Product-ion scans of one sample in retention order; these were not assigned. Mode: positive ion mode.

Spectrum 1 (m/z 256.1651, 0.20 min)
59.054=0.071
77.037=0.024
84.078=0.091
85.037=0.086
89.056=0.064
100.108=0.025
101.104=0.028
105.029=0.176
113.946=0.221
127.045=0.049
127.081=0.318
133.080=0.078
154.970=0.390
154.992=0.028
155.039=0.027
155.072=0.038
163.068=0.524
173.086=0.032
173.120=0.059
195.945=0.034
195.994=0.053
196.018=0.023
196.910=0.026
197.082=0.071
211.122=0.031
214.145=0.174
215.023=0.023
239.132=1.000

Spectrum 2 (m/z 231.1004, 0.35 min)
62.985=0.032
80.946=0.028
104.987=0.030
105.023=0.106
112.891=0.110
114.888=0.110
115.053=0.039
118.086=0.022
128.058=0.047
129.060=0.026
141.064=0.084
142.068=0.070
149.012=0.488
152.055=0.087
153.063=0.165
154.071=0.092
155.080=0.080
158.063=0.048
169.055=0.078
170.065=0.316
185.088=1.000
185.122=0.022
187.024=0.024
213.162=0.044

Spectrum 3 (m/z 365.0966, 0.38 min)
112.895=0.195
171.040=0.012
199.036=0.014
229.047=0.343
239.030=0.025
291.039=0.163
307.013=0.532
365.097=1.000

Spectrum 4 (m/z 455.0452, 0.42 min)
275.064=0.078
291.038=1.000
307.011=0.024
373.042=0.157
455.046=0.677

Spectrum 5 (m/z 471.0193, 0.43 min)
291.038=0.124
307.013=1.000
373.043=0.025
389.014=0.074
471.018=0.439

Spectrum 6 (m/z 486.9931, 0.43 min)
291.036=0.034
307.013=1.000
389.015=0.133
404.990=0.045
486.992=0.443

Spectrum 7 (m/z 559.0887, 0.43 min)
291.041=0.107
307.014=0.826
499.145=0.025
559.090=1.000

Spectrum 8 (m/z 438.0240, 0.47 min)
100.114=0.012
288.027=0.014
334.063=0.068
438.029=1.000

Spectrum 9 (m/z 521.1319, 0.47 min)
291.039=1.000
382.075=0.021
417.057=0.022
417.114=0.022
439.037=0.025
439.063=0.026
461.013=0.023
521.128=0.301

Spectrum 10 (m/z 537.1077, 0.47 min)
123.097=0.034
275.062=0.023
291.044=0.025
307.011=1.000
307.093=0.024
361.087=0.026
373.042=0.026
409.176=0.048
454.918=0.033
455.046=0.073
455.167=0.044
537.107=0.231

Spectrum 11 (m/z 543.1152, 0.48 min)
128.118=0.020
129.103=0.059
156.113=0.065
157.099=0.022
157.128=0.090
275.076=0.048
291.040=0.540
313.100=0.041
376.943=0.011
409.155=0.181
425.136=0.036
426.140=0.048
437.193=0.042
437.212=0.060
480.978=0.038
482.898=0.076
482.980=0.038
483.092=0.032
498.910=0.039
525.311=0.053
543.116=1.000

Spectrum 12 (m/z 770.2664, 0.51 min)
383.966=0.020
384.092=0.267
409.161=1.000
425.136=0.670
426.129=0.022
432.247=0.024
453.169=0.024
454.176=0.048
486.272=0.023
770.266=0.527

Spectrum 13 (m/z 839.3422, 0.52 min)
425.135=0.356
453.166=1.000
839.339=0.130

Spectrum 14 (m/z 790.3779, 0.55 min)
105.070=0.065
121.064=0.039
267.121=0.083
281.103=0.020
387.179=1.000
404.205=0.570
453.157=0.026
790.382=0.251

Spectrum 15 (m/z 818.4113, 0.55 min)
119.085=0.111
135.081=0.030
267.123=0.022
281.138=0.064
387.180=0.271
404.207=0.155
415.211=1.000
432.238=0.470
818.409=0.230

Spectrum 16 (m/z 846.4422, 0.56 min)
119.085=0.144
135.080=0.062
281.138=0.139
295.118=0.047
397.201=0.048
415.210=1.000
432.236=0.503
846.440=0.182

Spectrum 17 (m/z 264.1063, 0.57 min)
91.055=0.142
155.015=0.155
247.076=1.000
264.109=0.061

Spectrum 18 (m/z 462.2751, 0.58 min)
107.085=0.011
119.084=0.209
120.088=0.132
121.090=0.033
135.080=0.055
136.082=0.039
137.086=0.018
281.141=0.013
282.140=0.024
283.144=0.024
399.204=0.016
416.216=0.074
417.215=0.504
445.116=0.011
445.201=0.012
462.273=1.000

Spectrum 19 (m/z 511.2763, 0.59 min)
96.080=0.017
97.075=0.572
119.080=0.022
119.094=0.026
245.153=0.028
437.188=0.066
449.115=0.037
453.171=0.580
458.347=0.025
493.338=0.026
511.279=1.000

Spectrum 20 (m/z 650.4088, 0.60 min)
86.097=0.027
119.084=0.063
219.173=0.471
235.180=0.517
236.141=0.022
236.182=0.380
299.135=0.013
404.208=0.015
415.210=0.192
432.232=0.056
437.192=0.110
437.215=0.016
438.194=0.018
453.176=0.034
454.156=0.033
650.400=1.000

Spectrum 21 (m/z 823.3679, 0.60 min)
409.161=0.218
437.192=1.000
823.369=0.265

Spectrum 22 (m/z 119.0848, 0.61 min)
50.018=0.020
51.027=0.044
59.054=0.015
60.047=0.011
63.026=0.008
65.041=0.089
77.039=0.169
78.046=0.043
79.058=0.034
80.065=0.009
89.042=0.007
91.056=0.309
93.071=0.013
102.094=0.012
103.056=0.079
104.063=0.071
115.052=0.035
115.060=0.032
117.072=0.108
119.086=1.000

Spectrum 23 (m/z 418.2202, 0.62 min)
88.114=0.020
93.061=0.014
116.056=0.014
117.069=0.018
118.068=0.024
119.086=0.553
120.088=0.428
121.092=0.149
122.093=0.018
134.066=0.021
135.076=0.086
136.082=0.018
137.084=0.035
147.064=0.013
233.109=0.011
249.111=0.011
267.133=0.015
281.134=0.012
282.139=0.024
283.146=0.027
295.109=0.014
327.162=0.046
401.087=0.022
401.199=0.047
418.222=1.000

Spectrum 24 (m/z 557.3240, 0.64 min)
84.082=0.027
143.117=1.000
143.154=0.413
229.052=0.035
229.066=0.020
371.230=0.024
415.210=0.037
437.188=0.080
453.163=0.052
497.206=0.144
557.323=0.444

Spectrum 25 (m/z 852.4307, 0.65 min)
437.192=1.000
438.197=0.963

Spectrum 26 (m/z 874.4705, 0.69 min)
119.085=0.059
281.137=0.024
415.211=0.374
432.236=0.062
443.205=0.191
460.268=1.000

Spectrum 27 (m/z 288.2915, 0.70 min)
57.072=0.010
67.056=0.012
69.072=0.013
71.089=0.012
81.071=0.036
83.085=0.011
84.080=0.009
85.104=0.012
95.086=0.022
97.101=0.009
102.092=0.013
109.104=0.015
120.101=0.017
121.100=0.011
123.117=0.011
133.102=0.011
135.118=0.012
165.123=0.015
175.149=0.013
207.210=0.029
214.251=0.025
217.195=0.051
225.219=0.025
235.205=0.108
253.217=0.388
271.186=0.014
271.227=0.149
288.290=1.000

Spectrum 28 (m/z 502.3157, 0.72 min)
70.068=0.027
88.077=0.399
88.113=1.000
119.086=0.422
135.080=0.094
281.139=0.078
397.198=0.022
415.211=0.880
500.679=0.022

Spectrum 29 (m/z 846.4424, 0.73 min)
119.086=0.115
135.081=0.041
281.139=0.104
295.118=0.027
397.201=0.031
415.211=1.000
432.237=0.330
846.440=0.134

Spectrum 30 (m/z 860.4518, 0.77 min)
119.085=0.077
133.100=0.041
281.139=0.026
295.149=0.026
415.212=0.197
429.226=1.000
432.236=0.077
446.254=0.535
474.276=0.027

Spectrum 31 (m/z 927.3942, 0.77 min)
453.159=0.206
513.180=1.000
867.361=0.580
927.384=0.653

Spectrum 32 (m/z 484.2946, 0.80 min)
83.087=0.082
88.077=0.279
88.114=0.590
100.113=1.000
119.087=0.061
133.065=0.242
251.128=0.341
283.178=0.063
385.202=0.105
397.204=0.078
403.357=0.038
413.339=0.069
431.351=0.134
449.357=0.180
467.199=0.044
467.357=0.079
467.374=0.074

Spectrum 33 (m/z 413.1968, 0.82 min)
69.035=0.029
81.036=0.027
100.115=0.029
105.071=0.049
111.043=0.028
119.088=0.033
129.052=0.038
133.065=1.000
135.078=0.037
263.128=0.324
279.122=0.736
326.283=0.022
395.182=0.090
395.201=0.021
413.201=0.898

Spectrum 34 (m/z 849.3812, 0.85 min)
119.086=0.026
415.212=0.080
416.214=0.178
417.216=0.170
418.220=0.058
433.245=0.035
434.248=0.053
435.175=1.000
435.243=0.034
437.193=0.880
453.165=0.043
849.385=0.445

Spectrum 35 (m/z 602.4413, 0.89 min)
89.061=0.019
100.113=0.010
101.117=0.006
119.087=0.006
133.086=0.021
171.172=0.005
177.114=0.010
188.117=0.005
215.202=0.009
217.097=0.008
221.135=0.006
259.225=0.009
309.190=0.008
353.185=0.005
415.260=0.005
417.221=0.020
438.180=0.008
447.171=0.020
459.275=0.037
503.234=0.110
542.180=0.007
585.216=0.008
585.421=0.088
602.443=1.000

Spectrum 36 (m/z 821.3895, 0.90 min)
407.182=1.000
437.192=0.971
453.166=0.060
821.385=0.436

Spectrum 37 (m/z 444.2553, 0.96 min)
59.063=0.083
60.064=0.010
100.112=0.009
113.064=0.010
119.086=0.127
120.088=0.014
133.065=0.025
175.059=0.022
227.040=0.011
235.153=0.009
251.119=0.025
263.131=0.017
265.136=0.009
287.063=0.009
293.139=0.012
343.132=0.121
384.012=0.018
384.197=0.008
390.331=0.012
391.318=0.012
395.184=0.008
399.203=0.179
399.252=0.018
425.856=0.008
427.211=0.212
427.297=0.008
427.342=0.010
444.258=1.000

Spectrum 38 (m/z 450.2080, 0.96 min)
119.086=0.359
135.081=0.036
293.033=0.033
299.106=0.033
349.100=0.038
394.092=0.102
397.308=0.072
405.145=0.021
405.159=0.084
415.310=0.039
432.361=0.033
433.176=1.000
450.211=0.501

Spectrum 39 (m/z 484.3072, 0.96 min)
55.058=0.008
83.086=0.023
88.077=0.027
88.114=0.124
100.113=0.275
119.088=0.008
133.065=0.062
251.129=0.095
263.126=0.026
327.204=0.029
385.202=0.018
389.340=0.013
397.202=0.028
403.357=0.048
413.344=0.029
424.200=0.006
431.353=0.066
449.366=0.045
467.372=0.081
484.305=1.000

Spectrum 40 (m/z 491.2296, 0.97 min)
59.063=0.101
100.115=0.008
119.082=0.036
293.192=0.029
343.010=0.041
392.254=0.022
431.218=0.023
432.222=0.075
454.856=0.012
455.315=0.024
455.350=0.048
456.251=0.077
491.230=1.000

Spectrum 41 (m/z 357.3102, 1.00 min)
59.063=1.000
88.112=0.050
95.086=0.045
119.089=0.100
129.066=0.035
147.117=0.028
169.091=0.030
189.119=0.042
195.142=0.032
213.139=0.045
227.045=0.103
228.052=0.193
228.125=0.069
237.018=0.047
239.168=0.035
283.109=0.090
284.108=0.287
340.179=0.449
340.245=0.056
357.312=0.894

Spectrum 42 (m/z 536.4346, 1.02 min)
100.113=0.070
105.069=0.092
133.063=0.107
187.145=0.059
205.158=0.052
223.168=0.198
259.178=0.034
277.216=0.112
279.122=0.150
281.053=0.066
337.026=0.109
393.086=0.389
399.179=0.257
405.303=0.089
407.322=0.059
413.163=0.040
449.151=0.493
451.165=0.055
454.166=0.034
463.162=0.037
465.372=0.101
478.203=0.042
483.382=0.174
501.345=0.034
501.392=0.646
519.235=1.000
519.394=0.116
519.419=0.051

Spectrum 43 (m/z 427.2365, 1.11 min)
58.893=0.007
59.062=0.191
88.113=0.015
89.112=0.012
100.115=0.033
119.085=0.080
133.065=0.022
134.068=0.022
149.095=0.008
254.934=0.010
262.985=0.026
263.015=0.010
293.155=0.032
304.885=0.022
344.983=0.023
395.180=0.025
427.232=1.000

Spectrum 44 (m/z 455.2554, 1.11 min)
59.063=0.533
100.114=0.017
391.356=0.016
455.254=1.000

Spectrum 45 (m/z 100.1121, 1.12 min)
53.042=0.049
55.057=1.000
83.088=0.787
100.115=0.762

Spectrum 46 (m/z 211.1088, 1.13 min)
57.073=0.089
80.976=0.365
88.116=0.074
98.985=1.000
127.060=0.333
127.070=0.044
149.063=0.361
154.104=0.196
155.047=0.049
169.102=0.410
169.120=0.103
175.152=0.209

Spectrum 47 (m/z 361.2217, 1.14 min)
68.996=0.068
88.113=0.029
98.980=0.078
101.118=0.034
111.011=0.127
129.018=0.849
138.998=0.124
157.012=0.043
157.107=0.034
163.076=0.129
164.075=0.095
166.996=0.027
185.081=1.000
213.083=0.020
240.987=0.199
259.157=0.514
259.957=0.099
269.138=0.068
278.130=0.023
287.146=0.116
301.055=0.095
301.145=0.119
344.155=0.038
361.225=0.618

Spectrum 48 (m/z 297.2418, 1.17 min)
57.072=0.100
84.082=0.096
100.110=0.057
126.064=0.086
149.024=0.717
150.027=0.923
155.081=0.048
173.096=0.050
195.954=0.080
196.059=0.067
196.144=0.100
198.111=0.141
203.178=0.055
206.087=0.245
210.161=0.104
214.091=0.056
214.159=0.098
237.170=0.059
239.160=0.089
241.129=0.074
243.209=0.067
255.130=0.092
261.225=0.124
279.167=0.064
279.229=0.283
280.165=0.449
281.044=0.080
297.241=1.000

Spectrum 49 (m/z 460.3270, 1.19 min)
83.051=0.021
99.046=0.025
100.113=0.112
107.086=0.027
119.086=0.458
133.065=0.715
135.080=0.184
141.091=0.055
151.077=0.027
159.116=0.035
177.127=0.054
187.111=0.028
201.093=0.024
231.103=0.236
233.119=0.138
249.111=1.000
281.139=0.104
291.160=0.159
309.169=0.330
382.201=0.022
383.189=0.053
415.211=0.772
419.184=0.109
425.232=0.226
443.238=0.022
458.806=0.021
460.321=0.228

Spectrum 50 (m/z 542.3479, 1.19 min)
83.087=0.037
100.112=0.513
104.108=0.071
133.064=0.218
133.085=0.024
141.092=0.027
146.982=0.124
177.125=0.039
231.102=0.281
233.118=0.030
249.112=0.500
291.159=0.131
309.169=0.197
337.274=0.124
359.257=0.027
371.228=0.087
383.187=0.030
425.230=0.086
483.246=1.000
524.340=0.024
525.180=0.171
540.608=0.023

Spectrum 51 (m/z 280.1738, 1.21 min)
57.072=0.033
84.081=0.076
98.977=0.257
99.979=0.048
120.088=0.034
122.031=0.082
125.110=0.061
149.023=0.970
150.026=1.000
154.098=0.058
158.999=0.091
159.032=0.190
159.995=0.066
160.033=0.078
169.102=0.033
177.011=0.035
179.106=0.042
196.108=0.055
201.050=0.125
202.052=0.266
205.087=0.034
206.086=0.197
210.129=0.038
224.100=0.047
238.153=0.143
240.096=0.056
263.153=0.114
263.215=0.034

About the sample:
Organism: Homo sapiens
Sample: material: plasma; treatment: rest; method: reversed-phase LC-MS, positive mode, QTOF; clinical group: scleroderma, high risk, normal pulmonary pressures
Dataset: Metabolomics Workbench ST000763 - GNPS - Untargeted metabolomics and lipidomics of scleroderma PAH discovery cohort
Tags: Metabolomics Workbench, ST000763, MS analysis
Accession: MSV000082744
